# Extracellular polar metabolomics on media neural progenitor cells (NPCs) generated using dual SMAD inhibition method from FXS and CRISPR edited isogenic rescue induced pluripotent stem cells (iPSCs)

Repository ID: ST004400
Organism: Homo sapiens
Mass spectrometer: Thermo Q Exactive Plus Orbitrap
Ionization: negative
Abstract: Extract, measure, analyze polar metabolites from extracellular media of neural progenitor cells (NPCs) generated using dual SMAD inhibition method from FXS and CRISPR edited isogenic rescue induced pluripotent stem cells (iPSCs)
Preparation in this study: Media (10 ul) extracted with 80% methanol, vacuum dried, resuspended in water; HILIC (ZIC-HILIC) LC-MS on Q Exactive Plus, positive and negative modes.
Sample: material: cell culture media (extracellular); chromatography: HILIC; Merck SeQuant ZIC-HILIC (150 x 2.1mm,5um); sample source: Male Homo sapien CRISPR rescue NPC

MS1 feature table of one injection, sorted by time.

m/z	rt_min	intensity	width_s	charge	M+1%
254.080	4.52	5.9e4	6	-	-
130.050	4.54	1.1e5	118	-	-
236.093	4.54	8.3e4	26	-	-
84.950	4.57	6.7e5	13	-	-
144.102	4.57	1.2e5	14	-	-
174.961	4.57	8.5e4	17	-	-
206.046	4.57	6.2e4	6	-	-
187.081	4.59	1.0e5	6	-	-
220.083	4.59	9.8e4	3	-	-
146.045	4.59	9.4e4	14	-	-
149.071	4.59	8.5e4	10	-	-
134.972	4.59	8.4e4	55	-	-
221.067	4.59	7.4e4	7	-	-
162.959	4.59	7.3e4	6	-	-
251.079	4.59	6.8e4	16	-	-
256.084	4.59	6.4e4	6	-	-
283.095	4.59	5.6e4	4	-	-
94.003	4.62	2.9e5	10	-	-
166.017	4.62	2.1e5	63	-	-
100.998	4.62	1.4e5	7	-	-
100.003	4.62	1.2e5	14	-	-
79.029	4.62	1.1e5	9	-	-
141.066	4.62	1.0e5	27	-	-
132.867	4.62	9.1e4	7	-	-
160.070	4.62	8.5e4	7	-	-
197.083	4.62	8.1e4	10	-	-
164.034	4.62	8.1e4	10	-	-
204.052	4.62	8.0e4	17	-	-
153.066	4.62	7.7e4	33	-	-
164.065	4.62	7.5e4	7	-	-
149.993	4.62	7.5e4	10	-	-
122.054	4.62	7.0e4	6	-	-
106.048	4.62	6.7e4	14	-	-
84.044	4.62	6.6e4	13	-	-
139.974	4.62	5.7e4	9	-	-
190.036	4.64	2.3e5	21	-	-
235.076	4.64	1.4e5	20	-	-
157.086	4.64	1.0e5	9	-	-
118.903	4.64	6.1e4	9	-	-
151.039	4.66	9.7e4	42	-	-
208.062	4.66	5.7e4	10	-	-
157.013	4.69	6.1e4	10	-	-
103.002	4.69	5.8e4	9	-	-
209.913	4.71	7.8e4	6	-	-
122.043	4.71	6.5e4	6	-	-
126.027	4.74	9.1e4	23	-	-
193.090	4.74	5.9e4	7	-	-
116.906	4.74	5.6e4	6	-	-
140.071	4.76	1.3e5	57	-	-
343.073	4.76	9.9e4	19	1	22
306.058	4.76	9.9e4	13	-	-
105.018	4.76	9.7e4	98	-	-
111.044	4.76	6.5e4	9	-	-
282.042	4.76	6.3e4	17	-	-
198.078	4.78	6.3e5	26	-	-
196.062	4.78	2.8e5	27	-	-
180.066	4.78	2.5e5	19	-	-
164.082	4.78	2.5e5	6	-	-
89.013	4.78	2.4e5	9	-	-
212.057	4.78	1.2e5	32	-	-
95.060	4.78	9.1e4	29	-	-
181.050	4.78	9.1e4	26	-	-
99.044	4.78	8.9e4	66	-	-
206.068	4.78	7.3e4	10	-	-
220.084	4.78	6.8e4	6	-	-
215.056	4.78	6.6e4	7	-	-
243.062	4.79	5.7e5	13	-	-
351.133	4.79	5.7e5	19	-	-
408.142	4.79	4.2e5	13	-	-
282.135	4.79	7.6e4	19	-	-
327.128	4.79	7.5e4	18	1	11
391.126	4.79	6.3e4	14	-	-
94.003	4.81	5.0e5	4	-	-
152.046	4.81	3.9e5	7	-	-
214.073	4.81	3.8e5	27	-	-
146.054	4.81	3.1e5	6	-	-
162.078	4.81	3.0e5	7	-	-
118.003	4.81	2.5e5	6	-	-
110.043	4.81	2.3e5	7	-	-
104.024	4.81	2.1e5	4	-	-
123.030	4.81	2.0e5	4	-	-
94.040	4.81	2.0e5	6	-	-
205.072	4.81	1.9e5	46	-	-
97.003	4.81	1.9e5	4	-	-
170.046	4.81	1.4e5	9	-	-
137.046	4.81	1.4e5	6	-	-
84.019	4.81	1.4e5	6	-	-
79.029	4.81	1.4e5	6	-	-
100.998	4.81	1.3e5	6	-	-
217.073	4.81	1.2e5	10	-	-
121.003	4.81	1.2e5	6	-	-
197.083	4.81	1.2e5	13	-	-
154.061	4.81	1.1e5	6	-	-
180.077	4.81	1.1e5	7	-	-
160.070	4.81	1.0e5	11	-	-
93.045	4.81	1.0e5	7	-	-
175.025	4.81	9.9e4	19	-	-
72.008	4.81	9.8e4	9	-	-
162.055	4.81	7.6e4	9	-	-
234.099	4.81	7.5e4	9	-	-
360.019	4.81	7.3e4	24	1	15
294.111	4.81	6.9e4	21	-	-
170.072	4.81	6.6e4	10	-	-
256.120	4.81	6.0e4	4	-	-
250.085	4.81	5.9e4	9	-	-
226.092	4.81	5.5e4	4	-	-
228.100	4.81	5.5e4	6	-	-
270.100	4.81	5.4e4	4	-	-
279.039	4.81	2.5e5	14	-	-
326.125	4.83	4.0e5	17	-	-
204.064	4.83	1.6e5	20	-	-
123.901	4.83	1.2e5	52	-	-
165.066	4.83	1.0e5	95	-	-
409.145	4.83	9.0e4	13	-	-
138.055	4.83	6.1e4	14	-	-
281.036	4.84	6.6e4	13	-	-
192.066	4.86	1.5e5	17	-	-
431.169	4.86	1.1e5	16	1	19
206.082	4.86	9.9e4	20	-	-
244.066	4.86	6.9e4	14	-	-
416.015	4.86	2.0e5	17	1	25
164.065	4.88	2.0e5	6	-	-
398.004	4.88	1.1e5	16	1	18
375.160	4.88	8.6e4	23	-	-
293.144	4.88	7.1e4	19	-	-
94.003	4.90	5.2e5	4	-	-
108.055	4.90	5.1e5	17	-	-
132.019	4.90	3.3e5	6	-	-
79.956	4.90	1.9e5	34	-	-
171.102	4.90	1.2e5	24	-	-
257.116	4.90	1.1e5	4	-	-
146.046	4.90	1.1e5	10	-	-
352.136	4.90	1.1e5	17	-	-
143.070	4.90	9.2e4	17	-	-
282.111	4.90	9.1e4	74	-	-
226.084	4.90	8.7e4	4	-	-
103.002	4.90	8.6e4	11	-	-
157.086	4.90	8.5e4	9	-	-
224.057	4.90	8.1e4	4	-	-
239.068	4.90	7.4e4	9	-	-
197.092	4.90	7.3e4	6	-	-
231.088	4.90	6.8e4	4	-	-
290.116	4.90	6.3e4	40	-	-
229.109	4.90	5.9e4	4	-	-
281.116	4.90	5.8e4	56	-	-
262.085	4.90	5.7e4	4	-	-
276.100	4.90	5.5e4	10	-	-
343.063	4.93	5.7e4	37	-	-
170.996	4.95	5.4e5	123	-	-
202.108	4.95	2.1e5	21	-	-
94.991	4.95	9.5e4	7	-	-
113.023	4.97	6.7e5	289	-	-
292.140	4.97	4.5e5	20	-	-
121.028	4.97	1.7e5	11	-	-
170.081	4.97	7.1e4	9	-	-
96.968	5.00	7.8e4	13	-	-
245.079	5.00	5.8e4	17	-	-
251.107	5.00	3.2e5	16	-	-
174.954	5.02	5.3e5	26	-	-
267.066	5.02	4.7e5	24	-	-
208.934	5.02	3.3e5	120	-	-
108.032	5.02	1.1e5	16	-	-
260.071	5.02	9.5e4	44	-	-
152.034	5.02	8.0e4	26	-	-
101.023	5.05	7.1e5	108	-	-
139.006	5.05	2.3e5	89	-	-
187.081	5.05	9.1e4	6	-	-
220.083	5.05	8.8e4	11	-	-
263.106	5.05	5.9e4	19	-	-
110.035	5.07	6.7e5	9	-	-
189.077	5.07	6.3e5	19	-	-
95.024	5.07	6.1e5	9	-	-
172.062	5.07	5.8e5	13	-	-
149.046	5.07	5.8e5	10	-	-
177.077	5.07	5.6e5	19	-	-
144.056	5.07	5.2e5	13	-	-
187.062	5.07	5.0e5	13	-	-
146.035	5.07	4.7e5	10	-	-
160.051	5.07	4.6e5	13	-	-
138.066	5.07	4.6e5	9	-	-
202.073	5.07	4.5e5	13	-	-
213.089	5.07	4.2e5	11	-	-
190.073	5.07	3.9e5	14	-	-
216.088	5.07	3.9e5	10	-	-
119.024	5.07	3.6e5	13	-	-
116.024	5.07	3.6e5	10	-	-
96.055	5.07	3.6e5	9	-	-
184.062	5.07	3.6e5	11	-	-
123.019	5.07	3.5e5	9	-	-
76.003	5.07	3.5e5	10	-	-
164.046	5.07	3.4e5	9	-	-
97.039	5.07	3.3e5	9	-	-
134.071	5.07	3.2e5	11	-	-
150.030	5.07	3.1e5	11	-	-
200.094	5.07	3.1e5	9	-	-
152.045	5.07	3.0e5	10	-	-
120.019	5.07	3.0e5	9	-	-
201.077	5.07	3.0e5	20	-	-
151.050	5.07	2.9e5	10	-	-
212.094	5.07	2.9e5	14	-	-
